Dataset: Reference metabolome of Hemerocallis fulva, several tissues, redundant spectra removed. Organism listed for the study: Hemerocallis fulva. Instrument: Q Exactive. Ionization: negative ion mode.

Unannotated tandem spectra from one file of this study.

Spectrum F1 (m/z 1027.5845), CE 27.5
<pre>
71.013[151]
89.023[146]
97.028[110]
101.023[125]
113.023[76]
125.023[58]
171.102[93]
277.217[452]
291.197[204]
309.207[999]
310.210[67]
379.125[48]
397.135[441]
415.146[124]
</pre>

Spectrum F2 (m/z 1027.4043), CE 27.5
<pre>
71.013[246]
89.023[95]
101.023[168]
113.023[100]
134.060[180]
265.098[116]
858.294[214]
872.307[84]
904.336[118]
963.352[779]
964.356[109]
995.377[999]
996.381[178]
1027.404[291]
</pre>

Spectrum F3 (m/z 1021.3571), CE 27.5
<pre>
71.013[87]
73.028[61]
101.023[60]
134.060[154]
213.103[96]
239.119[66]
241.135[61]
285.124[137]
400.166[78]
412.166[79]
813.298[999]
814.303[109]
845.325[379]
977.365[183]
</pre>

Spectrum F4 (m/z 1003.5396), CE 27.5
<pre>
71.013[104]
89.023[88]
101.023[85]
179.055[72]
255.233[71]
277.217[312]
291.196[104]
309.207[999]
310.213[83]
397.135[470]
415.144[169]
689.338[90]
967.562[80]
1003.545[428]
</pre>

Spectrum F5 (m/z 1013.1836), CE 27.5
<pre>
107.013[20]
151.003[72]
178.998[33]
227.034[22]
243.030[77]
255.030[223]
271.025[496]
272.029[31]
300.027[938]
301.034[263]
463.088[47]
505.098[999]
506.102[73]
</pre>

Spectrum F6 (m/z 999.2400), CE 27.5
<pre>
187.076[245]
191.055[477]
213.092[138]
215.071[118]
231.102[199]
255.029[220]
257.082[217]
271.025[495]
275.092[267]
300.027[906]
301.034[272]
449.145[390]
505.099[999]
506.101[93]
</pre>

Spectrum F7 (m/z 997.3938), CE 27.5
<pre>
71.012[242]
85.028[104]
89.023[140]
101.023[185]
113.023[116]
122.060[85]
134.060[263]
279.114[96]
293.094[150]
828.284[199]
933.342[387]
965.366[999]
966.371[181]
997.394[278]
</pre>

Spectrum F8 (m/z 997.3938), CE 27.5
<pre>
71.012[242]
85.028[104]
89.023[140]
101.023[185]
113.023[116]
122.060[85]
134.060[263]
279.114[96]
293.094[150]
828.284[199]
933.342[387]
965.366[999]
966.371[181]
997.394[278]
</pre>

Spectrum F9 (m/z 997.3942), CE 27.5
<pre>
71.013[483]
85.028[180]
89.023[260]
101.023[386]
113.023[214]
122.060[153]
134.060[480]
239.119[165]
293.093[166]
400.167[172]
933.342[767]
965.367[999]
966.371[157]
997.394[888]
</pre>

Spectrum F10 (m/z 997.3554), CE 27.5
<pre>
71.012[429]
73.028[340]
83.012[160]
89.023[171]
101.023[392]
107.013[133]
113.023[210]
119.049[212]
151.003[549]
161.045[133]
271.061[381]
373.187[446]
579.171[999]
580.175[100]
</pre>

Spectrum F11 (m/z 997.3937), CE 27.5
<pre>
71.012[232]
85.028[77]
89.023[93]
101.023[157]
113.023[89]
134.060[249]
279.077[68]
279.113[82]
293.094[101]
828.284[190]
933.341[504]
965.366[999]
966.370[135]
997.392[165]
</pre>

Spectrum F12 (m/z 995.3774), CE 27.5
<pre>
190.050[59]
198.091[34]
228.090[39]
239.119[155]
241.098[941]
242.101[48]
256.121[557]
300.111[109]
315.135[999]
316.138[64]
337.119[47]
679.235[324]
680.240[72]
995.379[54]
</pre>
